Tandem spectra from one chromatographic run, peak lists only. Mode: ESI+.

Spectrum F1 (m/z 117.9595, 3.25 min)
masses: [58.0649, 59.0728, 76.9327]
heights: [9999, 6152, 419]

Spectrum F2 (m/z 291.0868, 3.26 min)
masses: [64.9914, 119.0496, 123.0447, 137.0244, 137.0606, 138.0272, 138.0637, 139.0399, 144.9588, 147.0451, 161.0610, 165.0543, 278.2929]
heights: [442, 1027, 5981, 842, 986, 541, 842, 9999, 806, 3952, 1064, 569, 446]

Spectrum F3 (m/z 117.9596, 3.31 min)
masses: [58.0649, 59.0728]
heights: [9999, 6327]

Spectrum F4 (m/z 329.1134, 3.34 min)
masses: [160.1716, 170.9594, 237.0670, 256.0847, 265.0609]
heights: [571, 441, 1466, 5629, 9999]

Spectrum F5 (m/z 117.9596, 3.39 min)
masses: [58.0650, 59.0728, 76.9328]
heights: [9999, 6415, 468]

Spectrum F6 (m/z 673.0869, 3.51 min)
masses: [257.0439, 314.9948, 331.9971, 341.9812, 342.9892, 343.9968, 346.9844, 354.9889, 355.9967, 359.9920, 367.9970, 372.9998, 434.0073, 452.0179, 462.0019, 476.0175, 480.0125, 481.0201]
heights: [2369, 2247, 1649, 1410, 1426, 5537, 1686, 2495, 1036, 1747, 1871, 1866, 1289, 2165, 9999, 1489, 1897, 1306]

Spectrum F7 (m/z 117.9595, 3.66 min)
masses: [58.0649, 59.0728, 76.9327]
heights: [9999, 6244, 502]

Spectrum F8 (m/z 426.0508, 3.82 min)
masses: [177.0543, 194.9735, 217.9895, 223.9766, 237.9562, 241.9872, 246.9926, 264.1229, 265.0036, 314.9950, 316.0030, 343.9974]
heights: [2375, 522, 526, 6669, 834, 1971, 9999, 2195, 1186, 1063, 853, 4218]

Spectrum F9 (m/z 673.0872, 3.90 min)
masses: [257.0445, 313.9869, 314.9954, 331.9993, 341.9819, 342.9917, 343.9981, 346.9850, 353.9840, 354.9899, 359.9920, 367.9994, 373.0005, 434.0102, 452.0192, 462.0046, 476.0197, 480.0117]
heights: [1642, 989, 1523, 1376, 1727, 1345, 5068, 1288, 1169, 2907, 1583, 2231, 1535, 1848, 2264, 9999, 1734, 1974]

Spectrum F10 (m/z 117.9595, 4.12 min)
masses: [58.0649, 59.0728, 76.9328]
heights: [9999, 6303, 471]

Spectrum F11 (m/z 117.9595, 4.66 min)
masses: [58.0649, 59.0728, 76.9327]
heights: [9999, 6484, 526]

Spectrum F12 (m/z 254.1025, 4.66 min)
masses: [61.8589, 96.3611, 124.0400, 149.7830, 152.0352, 159.3489, 160.9149]
heights: [595, 564, 1633, 1052, 9999, 561, 517]

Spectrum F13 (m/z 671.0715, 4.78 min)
masses: [287.0551, 314.9945, 342.9863, 343.9984, 345.9706, 346.9834, 389.0683, 407.0787, 452.0171, 459.9884, 460.9949, 462.0026, 463.0117, 477.9986, 479.0075, 492.0145, 504.0155, 614.0414]
heights: [1052, 611, 749, 3908, 620, 928, 943, 1359, 720, 1114, 1348, 1572, 945, 1047, 1404, 9999, 900, 578]

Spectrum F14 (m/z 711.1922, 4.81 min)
masses: [133.0260, 147.0463, 325.0755, 337.0751, 379.0897, 391.0900, 409.1009, 525.1248]
heights: [426, 9999, 450, 1059, 1213, 1241, 590, 759]

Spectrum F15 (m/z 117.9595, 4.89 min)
masses: [58.0649, 59.0728, 76.9327]
heights: [9999, 6098, 519]

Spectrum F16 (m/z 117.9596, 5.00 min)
masses: [58.0649, 59.0728, 76.9327]
heights: [9999, 6191, 496]

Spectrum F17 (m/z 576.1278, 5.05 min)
masses: [77.9774, 123.0438, 124.0475, 257.0439, 258.0528, 259.0621, 269.0447, 285.0410, 286.0477, 287.0554, 299.0554, 299.9754, 353.0318, 354.0572, 376.3138, 450.3306]
heights: [580, 1564, 695, 662, 5341, 526, 1588, 2479, 9999, 5478, 1518, 526, 2744, 657, 654, 615]

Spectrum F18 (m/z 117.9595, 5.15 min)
masses: [58.0649, 59.0727, 76.9327]
heights: [9999, 6362, 569]

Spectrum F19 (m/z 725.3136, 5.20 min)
masses: [98.0613, 115.0878, 118.0665, 125.0726, 136.0777, 146.0621, 165.0559, 169.1361, 175.0739, 182.0839, 197.1317, 217.1374, 233.0948, 243.1167, 261.0912, 269.1176, 289.0858, 342.1875]
heights: [1073, 548, 971, 1114, 1471, 9999, 684, 3015, 519, 2345, 928, 1944, 544, 1721, 3003, 1352, 848, 1087]

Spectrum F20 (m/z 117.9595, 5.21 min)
masses: [58.0649, 59.0728, 76.9327]
heights: [9999, 6303, 474]

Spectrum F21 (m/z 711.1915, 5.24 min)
masses: [94.0377, 147.0462, 177.0579, 295.0645, 307.0641, 325.0764, 337.0760, 379.0876, 391.0882, 409.0994, 446.2885, 483.1198, 525.1266, 584.4600]
heights: [405, 9999, 1344, 644, 680, 1219, 1398, 1439, 2159, 1249, 569, 483, 679, 465]

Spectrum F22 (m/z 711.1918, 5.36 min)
masses: [112.9261, 147.0470, 214.8228, 251.9143, 283.0645, 307.0654, 325.0751, 337.0776, 349.0739, 365.8014, 379.0916, 391.0907, 409.1013, 427.1111, 466.3643, 557.2645, 575.8066]
heights: [530, 9999, 540, 562, 529, 742, 773, 1396, 637, 491, 1423, 2334, 1540, 724, 559, 574, 518]

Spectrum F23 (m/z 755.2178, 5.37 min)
masses: [147.0449, 175.0403, 207.0667, 225.1860, 244.0585, 249.0764, 261.0785, 313.0718, 321.0980, 325.0719, 337.0705, 363.0876, 379.0836]
heights: [569, 2453, 9999, 465, 434, 728, 787, 1009, 541, 536, 1101, 810, 629]

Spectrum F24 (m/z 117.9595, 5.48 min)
masses: [58.0649, 59.0728, 76.9328]
heights: [9999, 6030, 475]

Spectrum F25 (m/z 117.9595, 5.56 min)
masses: [58.0649, 59.0727, 76.9327]
heights: [9999, 6010, 449]

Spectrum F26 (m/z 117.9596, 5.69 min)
masses: [58.0649, 59.0727, 76.9327]
heights: [9999, 6742, 435]

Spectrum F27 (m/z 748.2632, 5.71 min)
masses: [93.0347, 121.0665, 131.0508, 149.0618, 153.0932, 163.0775, 167.0730, 177.0574, 181.0524, 181.0888, 191.0731, 193.0885, 209.0843, 219.1044, 223.0467, 233.0860, 263.0962, 267.1045]
heights: [798, 878, 568, 2927, 1016, 628, 3586, 2269, 5737, 2086, 9999, 644, 2776, 677, 1626, 850, 612, 662]

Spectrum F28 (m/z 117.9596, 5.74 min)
masses: [58.0649, 59.0728]
heights: [9999, 6318]

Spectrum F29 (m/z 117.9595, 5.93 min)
masses: [58.0649, 59.0727]
heights: [9999, 6459]

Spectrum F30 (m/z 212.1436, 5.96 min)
masses: [53.9389, 71.9494, 88.9523, 110.0602, 112.9762, 126.9552, 212.1437]
heights: [3015, 1206, 832, 586, 604, 1318, 9999]

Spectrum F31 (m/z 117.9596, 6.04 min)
masses: [58.0653, 59.0732]
heights: [9999, 6249]

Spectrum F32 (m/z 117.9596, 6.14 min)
masses: [58.0650, 59.0728]
heights: [9999, 6430]

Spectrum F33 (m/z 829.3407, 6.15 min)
masses: [118.0657, 120.0814, 125.0714, 136.0763, 137.0720, 144.0493, 146.0609, 165.0564, 182.0829, 217.1354, 231.0970, 243.1146, 247.1104, 275.1055, 293.1151, 372.1775, 384.1246, 390.1828]
heights: [1267, 5190, 911, 1644, 610, 464, 9999, 1280, 3093, 5942, 691, 2424, 1648, 3816, 1387, 729, 735, 1553]

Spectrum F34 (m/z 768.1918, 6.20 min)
masses: [139.0390, 163.0387, 242.0448, 270.0400, 282.0409, 316.0818, 328.0825, 346.0697, 362.0652, 374.0661, 376.0836, 386.0645, 390.0620, 404.0764, 436.1043, 446.0874, 458.0879, 598.1306]
heights: [1175, 1027, 9999, 5473, 1999, 2370, 1622, 2467, 1810, 6083, 1891, 1671, 2563, 2690, 3740, 5009, 1155, 1039]

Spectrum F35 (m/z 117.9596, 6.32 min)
masses: [58.0653, 59.0732]
heights: [9999, 6215]

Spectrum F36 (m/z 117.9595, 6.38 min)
masses: [58.0649, 59.0727]
heights: [9999, 6288]

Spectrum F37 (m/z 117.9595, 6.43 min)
masses: [58.0649, 59.0728]
heights: [9999, 6454]

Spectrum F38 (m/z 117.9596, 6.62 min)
masses: [58.0649, 59.0728]
heights: [9999, 6513]

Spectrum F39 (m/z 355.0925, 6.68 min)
masses: [135.0441, 177.8106, 253.0610, 254.0698, 281.0578, 308.9019, 309.0514]
heights: [1961, 452, 9999, 1006, 1332, 508, 2048]

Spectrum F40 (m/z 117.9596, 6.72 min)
masses: [58.0649, 59.0728]
heights: [9999, 6161]

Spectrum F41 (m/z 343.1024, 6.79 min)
masses: [134.0211, 189.0522, 215.0317, 230.0546]
heights: [857, 9999, 3274, 2313]

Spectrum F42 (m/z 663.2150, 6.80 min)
masses: [177.0397, 189.0521, 215.0316, 229.0473, 230.0543, 328.0786, 343.1020, 344.1096]
heights: [473, 8256, 611, 9999, 1711, 435, 5361, 3691]

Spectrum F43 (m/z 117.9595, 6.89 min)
masses: [58.0649, 59.0728]
heights: [9999, 6308]

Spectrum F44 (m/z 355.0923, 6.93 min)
masses: [135.0442, 149.0595, 168.1381, 194.1176, 225.0666, 253.0609, 254.0698, 265.0604, 281.0562, 282.0391, 309.0512]
heights: [2138, 862, 1140, 545, 800, 9999, 784, 972, 1730, 840, 2815]

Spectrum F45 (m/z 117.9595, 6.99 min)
masses: [58.0649, 59.0727]
heights: [9999, 6533]

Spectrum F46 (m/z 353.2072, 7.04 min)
masses: [100.0761, 167.0711, 209.0824]
heights: [9999, 2162, 4338]

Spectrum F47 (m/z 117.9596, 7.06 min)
masses: [58.0649, 59.0727]
heights: [9999, 6044]

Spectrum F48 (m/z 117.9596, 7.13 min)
masses: [58.0649, 59.0728]
heights: [9999, 6552]

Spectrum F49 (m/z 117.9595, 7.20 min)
masses: [58.0649, 59.0728]
heights: [9999, 6108]

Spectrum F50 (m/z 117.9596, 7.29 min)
masses: [58.0649, 59.0727]
heights: [9999, 6430]

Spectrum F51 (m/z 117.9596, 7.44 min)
masses: [58.0649, 59.0727]
heights: [9999, 6093]

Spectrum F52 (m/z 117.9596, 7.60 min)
masses: [58.0649, 59.0728]
heights: [9999, 6103]

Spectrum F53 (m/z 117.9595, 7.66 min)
masses: [58.0649, 59.0727]
heights: [9999, 6244]

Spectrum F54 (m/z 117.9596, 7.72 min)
masses: [58.0649, 59.0728]
heights: [9999, 6201]

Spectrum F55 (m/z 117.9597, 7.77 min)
masses: [58.0649, 59.0728]
heights: [9999, 6420]

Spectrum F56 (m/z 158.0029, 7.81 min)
masses: [57.0701, 57.9348, 60.9868, 70.0653, 72.0809, 74.9378, 75.9357, 78.9973, 92.9485, 93.9464, 95.0857, 97.0081, 98.0962, 106.9924]
heights: [478, 469, 870, 475, 471, 4421, 2595, 9999, 2035, 1556, 406, 5883, 499, 2215]

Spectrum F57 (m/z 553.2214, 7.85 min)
masses: [86.0962, 104.0260, 172.0402, 184.1625, 190.0500, 257.0922, 291.1136, 293.0695, 337.1185, 353.7352, 358.1543, 394.1328, 404.1623, 440.1389]
heights: [5478, 2102, 534, 493, 3088, 662, 9999, 1511, 2517, 453, 543, 1296, 548, 1778]

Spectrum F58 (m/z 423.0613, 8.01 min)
masses: [151.0751, 161.0596, 164.0831, 177.0551, 191.0702, 192.0779, 305.1255]
heights: [2126, 3574, 8857, 738, 1653, 9999, 1283]

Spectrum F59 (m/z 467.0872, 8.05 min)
masses: [179.0707, 181.0861, 191.0705, 194.0940, 207.0660, 222.0891, 335.1360]
heights: [1208, 884, 1610, 2815, 478, 9999, 845]

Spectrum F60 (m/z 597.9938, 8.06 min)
masses: [175.0397, 179.0710, 181.0861, 191.0702, 194.0942, 207.0651, 221.0816, 222.0890, 247.1047, 285.9077, 306.9895, 331.9170, 335.1371, 347.9115]
heights: [754, 976, 2066, 1048, 1739, 2883, 1597, 9999, 425, 723, 509, 457, 2384, 512]

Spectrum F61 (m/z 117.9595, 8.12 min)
masses: [58.0649, 59.0727]
heights: [9999, 6425]

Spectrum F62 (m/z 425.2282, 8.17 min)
masses: [98.0598, 181.0861, 223.0968, 362.2071]
heights: [8070, 5766, 9999, 540]

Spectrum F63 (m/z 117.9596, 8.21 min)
masses: [58.0653, 59.0732]
heights: [9999, 6157]

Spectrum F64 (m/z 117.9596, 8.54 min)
masses: [58.0653, 59.0732]
heights: [9999, 6415]

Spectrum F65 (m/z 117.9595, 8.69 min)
masses: [58.0649, 59.0727]
heights: [9999, 6406]

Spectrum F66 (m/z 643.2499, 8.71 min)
masses: [114.0543, 152.0712, 167.0710, 169.0499, 175.0389, 207.0653, 208.0727, 209.0800, 217.0506, 262.1090, 272.0923, 286.1082, 290.1025, 304.1182, 321.1206, 322.1290, 435.1772, 463.5539]
heights: [518, 574, 770, 619, 612, 9999, 1637, 586, 956, 632, 5541, 407, 558, 1189, 2646, 7236, 2558, 445]

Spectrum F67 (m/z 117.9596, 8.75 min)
masses: [58.0649, 59.0727]
heights: [9999, 6323]

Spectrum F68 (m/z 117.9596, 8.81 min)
masses: [58.0649, 59.0728]
heights: [9999, 5986]

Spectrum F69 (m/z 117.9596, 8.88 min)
masses: [58.0650, 59.0728]
heights: [9999, 6035]

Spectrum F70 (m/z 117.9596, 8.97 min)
masses: [58.0650, 59.0728]
heights: [9999, 6415]

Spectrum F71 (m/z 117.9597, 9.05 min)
masses: [58.0650, 59.0728]
heights: [9999, 6284]

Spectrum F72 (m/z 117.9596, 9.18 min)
masses: [58.0649, 59.0728]
heights: [9999, 6191]

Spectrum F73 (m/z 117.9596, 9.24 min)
masses: [58.0650, 59.0728]
heights: [9999, 6284]

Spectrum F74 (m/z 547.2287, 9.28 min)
masses: [167.0703, 177.0549, 209.0809]
heights: [9999, 1297, 9657]

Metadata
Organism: Piper
Mass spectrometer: Orbitrap ID-X
Preparation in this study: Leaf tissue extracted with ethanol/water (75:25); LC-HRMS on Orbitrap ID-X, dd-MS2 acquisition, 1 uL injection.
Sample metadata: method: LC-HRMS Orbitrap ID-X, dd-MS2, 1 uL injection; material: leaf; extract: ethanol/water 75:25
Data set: Piper Plants LC-HRMS Screening
